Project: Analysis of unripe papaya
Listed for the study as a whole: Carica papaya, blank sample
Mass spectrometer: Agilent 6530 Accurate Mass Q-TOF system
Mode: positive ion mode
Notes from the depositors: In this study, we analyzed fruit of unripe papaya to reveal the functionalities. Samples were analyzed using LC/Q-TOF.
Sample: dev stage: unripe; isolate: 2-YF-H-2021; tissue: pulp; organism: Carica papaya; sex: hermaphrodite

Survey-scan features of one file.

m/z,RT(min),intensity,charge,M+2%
281.049,32.05,2.1e3,-,-
427.064,32.05,1.5e3,-,-
299.078,32.05,2.3e3,1,-
365.133,32.06,3.8e3,1,-
167.054,32.07,2.6e3,-,-
59.056,32.07,2.2e3,-,-
401.204,32.07,1.7e3,-,-
381.107,32.07,1.6e3,-,-
164.077,32.07,3.1e3,-,-
297.237,32.08,1.5e3,-,-
766.525,32.08,3.5e3,1,-
368.422,32.11,1.4e3,-,-
722.502,32.11,1.5e3,-,-
512.410,32.13,1.4e3,-,-
228.225,32.13,1.6e3,-,-
270.170,32.14,1.4e3,-,-
149.027,32.14,1.6e3,-,-
468.384,32.16,1.3e3,-,-
279.227,32.17,1.5e3,-,-
270.167,32.19,1.5e3,-,-
117.091,32.23,1.4e3,-,-
723.502,32.23,2.0e3,-,-
228.195,32.23,2.2e3,-,-
279.223,32.23,1.4e3,-,-
228.198,32.25,2.4e3,-,-
383.202,32.25,1.5e3,-,-
392.267,32.26,1.8e3,-,-
361.220,32.26,3.9e3,-,-
378.246,32.26,2.1e3,-,-
419.312,32.28,2.5e3,-,-
279.224,32.28,1.3e3,-,-
172.097,32.29,2.0e3,-,-
392.272,32.29,1.6e3,-,-
563.271,32.30,2.2e3,-,-
505.218,32.31,2.3e3,-,-
507.364,32.31,1.6e3,2,-
536.259,32.32,1.6e3,-,-
270.167,32.34,1.5e3,-,-
572.394,32.35,1.4e3,-,-
679.476,32.36,2.7e3,-,-
270.169,32.36,1.4e3,-,-
410.343,32.37,1.4e3,-,-
270.167,32.39,1.4e3,-,-
468.383,32.40,1.6e3,-,-
485.355,32.42,2.2e3,-,-
230.242,32.43,1.9e3,-,-
468.386,32.43,1.5e3,-,-
590.417,32.44,1.6e3,-,-
310.198,32.46,1.7e3,-,-
301.140,32.46,1.6e3,-,-
366.319,32.46,1.3e3,-,-
223.094,32.47,1.5e3,-,-
279.286,32.48,3.1e3,-,-
57.070,32.48,3.0e3,-,-
274.186,32.48,2.6e3,-,-
226.096,32.49,3.5e3,-,-
635.451,32.49,2.8e3,1,-
278.246,32.50,3.7e3,-,-
405.296,32.50,1.3e3,-,-
240.134,32.50,1.3e3,-,-
463.840,32.50,1.5e3,-,-
172.095,32.51,1.9e3,-,-
463.340,32.52,2.3e3,-,-
328.282,32.53,2.1e3,-,-
298.243,32.55,2.3e3,-,-
319.221,32.55,1.7e3,-,-
679.317,32.59,1.5e3,1,-
302.142,32.60,1.7e3,-,-
130.157,32.60,1.4e3,-,-
317.112,32.60,4.4e3,-,-
59.058,32.61,2.3e3,-,-
508.266,32.62,1.4e3,1,-
121.030,32.62,2.9e3,-,-
424.358,32.63,1.7e3,-,-
441.828,32.63,1.3e3,-,-
441.328,32.66,2.6e3,1,-
321.165,32.70,2.2e3,-,-
278.248,32.70,1.9e3,-,-
228.195,32.71,2.6e3,-,-
368.422,32.73,1.5e3,-,-
270.168,32.73,1.3e3,-,-
547.399,32.74,2.6e3,1,-
228.192,32.74,2.1e3,-,-
107.070,32.76,1.4e3,-,-
278.248,32.76,2.1e3,-,-
172.097,32.76,2.0e3,-,-
118.086,32.77,1.4e3,-,-
171.147,32.77,2.5e3,-,-
261.108,32.81,3.1e3,-,-
297.240,32.82,1.7e3,-,-
273.185,32.83,1.7e3,-,-
340.391,32.84,2.1e3,-,-
360.359,32.84,3.8e3,1,-
556.448,32.87,1.4e3,-,-
380.332,32.87,1.4e3,-,-
786.589,32.87,1.3e3,-,-
286.270,32.88,1.5e3,-,-
59.058,32.88,1.5e3,-,-
776.566,32.89,1.4e3,-,-
441.297,32.93,1.4e3,-,-
228.196,32.93,2.5e3,-,-
722.336,32.94,2.5e3,2,-
432.308,32.95,1.6e3,-,-
324.287,32.96,3.7e3,-,-
337.213,32.96,3.1e3,1,-
459.337,32.96,1.9e3,1,-
420.311,32.97,1.4e3,-,-
414.319,32.98,3.0e3,-,-
59.056,32.98,1.4e3,-,-
459.331,32.99,1.4e3,-,-
534.349,32.99,1.4e3,-,-
270.168,33.00,1.4e3,-,-
601.359,33.00,1.5e3,-,-
228.193,33.01,2.0e3,-,-
533.347,33.01,3.0e3,-,-
732.540,33.02,2.8e3,1,-
207.160,33.02,1.4e3,-,-
172.096,33.02,2.0e3,-,-
59.058,33.03,1.4e3,-,-
205.141,33.04,1.5e3,-,-
370.292,33.05,1.9e3,-,-
650.435,33.06,2.6e3,-,-
575.498,33.07,1.4e3,1,-
107.070,33.09,1.3e3,-,-
366.299,33.10,2.6e3,1,-
786.587,33.10,1.5e3,-,-
130.050,33.12,1.6e3,-,-
688.514,33.13,3.2e3,-,-
270.168,33.13,1.5e3,-,-
344.306,33.13,1.4e3,-,-
117.091,33.14,1.4e3,-,-
228.194,33.15,2.5e3,-,-
689.517,33.15,1.4e3,1,-
205.138,33.16,1.4e3,-,-
361.304,33.18,1.4e3,-,-
244.187,33.18,1.3e3,-,-
368.424,33.19,1.7e3,-,-
256.249,33.19,1.6e3,-,-
172.131,33.20,3.5e3,-,-
507.485,33.21,2.7e3,-,-
392.180,33.23,1.8e3,-,-
765.355,33.24,2.2e3,2,-
59.057,33.24,1.7e3,-,-
270.168,33.24,1.3e3,-,-
158.082,33.25,1.4e3,-,-
280.159,33.25,1.9e3,-,-
420.315,33.27,2.3e3,-,-
172.128,33.27,2.0e3,-,-
112.086,33.29,1.3e3,-,-
526.428,33.29,1.4e3,-,-
172.096,33.30,2.3e3,-,-
575.497,33.30,1.4e3,-,-
280.163,33.31,1.5e3,-,-
575.502,33.31,1.5e3,-,-
570.454,33.31,1.3e3,1,-
415.042,33.32,2.3e3,-,-
471.102,33.32,1.4e3,-,-
121.051,33.32,1.4e3,-,-
760.575,33.33,1.5e3,-,-
340.392,33.33,1.9e3,-,-
205.084,33.37,2.6e3,-,-
468.432,33.40,2.4e3,-,-
786.592,33.40,1.6e3,-,-
244.190,33.40,1.4e3,-,-
760.582,33.41,1.7e3,-,-
452.331,33.41,1.6e3,-,-
300.990,33.43,4.1e3,-,-
468.429,33.43,1.3e3,-,-
575.504,33.44,1.4e3,-,-
275.256,33.45,2.0e3,-,-
172.099,33.45,2.5e3,-,-
261.109,33.46,3.3e3,-,-
570.459,33.46,1.4e3,-,-
424.360,33.47,1.6e3,-,-
172.096,33.48,2.2e3,-,-
230.246,33.48,1.3e3,-,-
427.368,33.48,1.3e3,-,-
400.165,33.50,1.8e3,1,-
808.872,33.50,1.7e3,-,-
370.126,33.50,1.5e3,-,-
130.050,33.51,1.7e3,-,-
557.441,33.52,2.7e3,1,-
117.091,33.52,1.4e3,-,-
171.148,33.52,2.2e3,-,-
340.391,33.53,2.1e3,-,-
244.188,33.54,1.8e3,-,-
255.247,33.55,2.6e3,1,-
344.312,33.55,1.9e3,-,-
313.364,33.55,1.5e3,-,-
575.498,33.55,1.4e3,1,-
336.319,33.56,2.8e3,-,-
394.320,33.56,1.8e3,-,-
427.308,33.56,1.3e3,-,-
226.178,33.56,1.6e3,-,-
380.333,33.57,2.4e3,1,-
344.310,33.57,1.8e3,-,-
193.144,33.57,1.4e3,-,-
280.161,33.57,1.3e3,-,-
172.095,33.58,1.9e3,-,-
279.223,33.58,1.6e3,-,-
